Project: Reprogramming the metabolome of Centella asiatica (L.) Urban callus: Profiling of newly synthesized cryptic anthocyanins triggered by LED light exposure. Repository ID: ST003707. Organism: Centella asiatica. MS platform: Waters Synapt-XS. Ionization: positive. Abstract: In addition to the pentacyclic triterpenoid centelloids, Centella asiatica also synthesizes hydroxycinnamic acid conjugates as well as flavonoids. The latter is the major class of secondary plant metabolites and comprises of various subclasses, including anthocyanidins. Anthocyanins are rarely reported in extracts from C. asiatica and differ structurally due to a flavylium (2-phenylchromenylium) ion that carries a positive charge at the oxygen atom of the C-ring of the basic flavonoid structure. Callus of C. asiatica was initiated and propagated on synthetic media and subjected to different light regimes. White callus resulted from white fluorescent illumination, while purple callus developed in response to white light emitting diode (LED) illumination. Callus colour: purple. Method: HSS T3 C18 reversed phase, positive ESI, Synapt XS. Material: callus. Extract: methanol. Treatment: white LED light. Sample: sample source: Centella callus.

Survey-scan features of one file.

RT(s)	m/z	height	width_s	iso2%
870	242.306	3.5e2	17	-
870	174.146	2.8e2	2	-
870	704.596	2.0e2	2	-
870	217.125	2.4e2	5	-
870	599.558	2.3e2	14	-
870	687.556	2.0e2	6	-
871	704.580	2.0e2	5	-
871	301.099	2.0e2	3	-
871	711.557	2.3e2	7	-
872	206.158	2.5e2	6	-
872	334.242	2.0e2	1	-
872	360.274	1.9e2	3	-
872	230.160	2.6e2	3	-
872	334.229	1.9e2	2	-
872	281.273	2.7e2	5	-
872	704.596	1.8e2	1	-
872	687.546	1.8e2	5	-
872	342.132	3.4e2	8	-
873	267.293	3.6e2	7	-
873	225.155	2.4e2	2	-
873	436.393	1.9e2	2	-
873	709.525	4.8e2	3	-
873	224.150	2.8e2	4	-
873	360.270	2.0e2	1	-
874	576.555	3.8e2	5	-
874	709.553	3.3e2	3	-
874	704.601	1.8e2	2	-
874	241.199	2.7e2	3	-
875	337.266	2.9e2	10	-
875	230.163	2.6e2	3	-
875	170.109	2.5e2	4	-
875	733.537	2.3e2	9	-
875	733.552	2.2e2	4	-
875	219.217	2.7e2	2	-
875	687.561	2.2e2	5	-
875	399.389	2.0e2	3	-
875	225.155	3.3e2	4	-
875	457.323	3.1e2	3	-
875	399.401	2.1e2	3	-
875	224.163	1.8e2	2	-
875	293.231	2.6e2	2	-
876	194.134	2.2e2	4	-
876	267.290	3.7e2	5	-
876	355.312	1.9e2	2	-
876	217.124	1.8e2	2	-
876	520.386	5.3e2	3	-
876	230.159	2.6e2	1	-
877	281.272	2.8e2	7	-
877	342.131	3.6e2	8	-
877	206.157	2.1e2	6	-
878	199.198	2.4e2	7	-
878	158.111	2.2e2	5	-
878	337.304	1.8e2	1	-
878	599.558	3.1e2	9	-
878	436.400	2.3e2	6	-
878	319.256	2.3e2	2	-
878	217.125	1.9e2	2	-
879	733.539	2.7e2	1	-
879	436.406	2.6e2	1	-
879	283.296	1.8e2	3	-
879	599.547	2.4e2	3	-
879	259.188	2.8e2	3	-
879	217.128	1.9e2	4	-
879	457.380	1.8e2	4	-
880	687.563	2.4e2	4	-
880	711.548	1.9e2	3	-
880	225.156	2.5e2	5	-
880	267.288	2.5e2	2	-
880	368.137	2.4e2	1	-
881	242.305	3.5e2	7	-
881	576.562	4.4e2	6	-
881	337.265	2.7e2	6	-
881	321.265	1.8e2	2	-
881	457.374	2.6e2	5	-
882	280.118	2.6e2	1	-
882	687.548	2.2e2	5	-
882	704.567	2.1e2	7	-
883	297.270	3.5e2	2	-
883	360.278	2.3e2	4	-
883	710.528	2.2e2	5	-
883	476.442	1.8e2	4	-
883	499.415	3.3e2	23	-
883	436.400	2.5e2	4	-
883	599.569	3.1e2	2	-
883	283.286	3.1e2	5	-
883	711.570	1.8e2	1	-
884	499.422	2.9e2	3	-
884	199.198	2.8e2	9	-
884	225.154	2.7e2	11	-
884	687.571	1.9e2	1	-
884	158.112	1.9e2	4	-
884	355.315	2.3e2	3	-
884	280.123	2.1e2	3	-
884	171.165	4.7e2	17	-
884	166.113	4.4e2	38	-
885	704.582	2.8e2	2	-
885	230.162	2.4e2	3	-
885	436.403	3.2e2	5	-
885	476.428	1.9e2	7	-
885	333.232	5.8e2	2	-
885	457.381	2.9e2	5	-
885	206.160	2.0e2	6	-
886	457.372	2.3e2	6	-
886	319.252	4.0e2	5	-
886	599.558	3.7e2	2	-
886	337.256	1.8e2	4	-
886	297.266	2.6e2	5	-
886	280.122	2.3e2	1	-
886	207.142	2.2e2	4	-
887	158.169	2.0e2	1	-
887	337.268	2.0e2	3	-
887	577.564	2.0e2	7	-
887	728.589	1.8e2	5	-
887	231.142	1.8e2	5	-
888	230.161	2.8e2	7	-
888	404.331	2.1e2	2	-
888	426.319	5.1e2	3	-
888	687.555	2.1e2	3	-
888	242.307	3.0e2	7	-
888	711.559	2.3e2	13	-
888	514.376	2.2e2	1	-
888	711.545	2.8e2	2	-
888	448.357	2.0e2	2	-
889	330.129	2.5e2	2	-
889	457.381	2.4e2	1	-
889	492.398	2.1e2	2	-
889	283.286	2.4e2	3	-
889	687.565	2.3e2	3	-
889	382.291	2.2e2	2	-
889	174.144	4.1e2	12	-
889	733.544	3.8e2	2	-
889	330.119	2.4e2	2	-
889	360.282	2.1e2	1	-
889	187.143	3.9e2	40	-
889	600.556	2.0e2	9	-
890	576.558	5.3e2	10	-
890	709.554	4.8e2	5	-
890	470.355	2.1e2	1	-
890	301.102	2.6e2	3	-
890	342.126	2.5e2	2	-
890	731.506	2.1e2	2	-
890	279.256	1.8e2	3	-
890	230.161	2.8e2	7	-
890	207.146	2.0e2	3	-
891	242.304	3.2e2	1	-
891	267.293	2.0e2	4	-
891	704.602	2.2e2	3	-
891	599.559	3.6e2	3	-
891	158.112	2.6e2	5	-
891	457.382	2.4e2	3	-
892	576.551	5.2e2	3	-
892	229.162	4.7e2	16	-
892	687.559	2.5e2	7	-
892	476.444	1.8e2	3	-
892	704.574	3.2e2	3	-
892	230.164	2.5e2	2	-
892	476.429	2.2e2	6	-
892	207.138	2.0e2	2	-
892	711.572	1.8e2	3	39
892	229.160	3.7e2	3	-
893	733.546	2.7e2	3	-
893	217.125	2.5e2	29	-
893	599.549	2.4e2	2	-
893	711.548	2.6e2	1	-
893	436.392	2.9e2	2	-
893	276.221	2.9e2	2	-
893	457.370	2.3e2	2	-
893	337.300	1.9e2	3	-
894	710.548	2.8e2	5	-
894	599.568	2.9e2	3	-
894	319.249	2.6e2	2	-
894	224.146	2.4e2	3	-
894	283.291	2.2e2	7	-
894	600.561	2.0e2	5	-
894	711.561	2.7e2	5	-
894	281.276	2.5e2	2	-
894	457.381	2.4e2	2	-
894	355.320	2.0e2	6	-
895	297.270	2.2e2	4	-
895	728.584	1.8e2	8	-
895	539.376	2.0e2	2	-
896	704.586	3.0e2	10	-
896	355.316	2.4e2	8	-
896	337.264	2.0e2	5	-
896	436.400	3.2e2	15	-
896	733.566	2.1e2	2	-
896	711.541	2.0e2	3	-
896	224.145	3.1e2	1	-
896	170.112	3.3e2	2	-
896	199.196	2.1e2	2	-
897	687.545	2.5e2	4	-
897	335.251	1.9e2	7	-
897	600.548	1.8e2	5	-
897	224.148	2.2e2	2	-
897	289.202	2.1e2	4	-
897	518.373	2.4e2	4	-
897	283.291	2.6e2	3	-
897	301.097	2.3e2	10	-
898	599.553	3.2e2	5	-
898	710.559	2.7e2	3	-
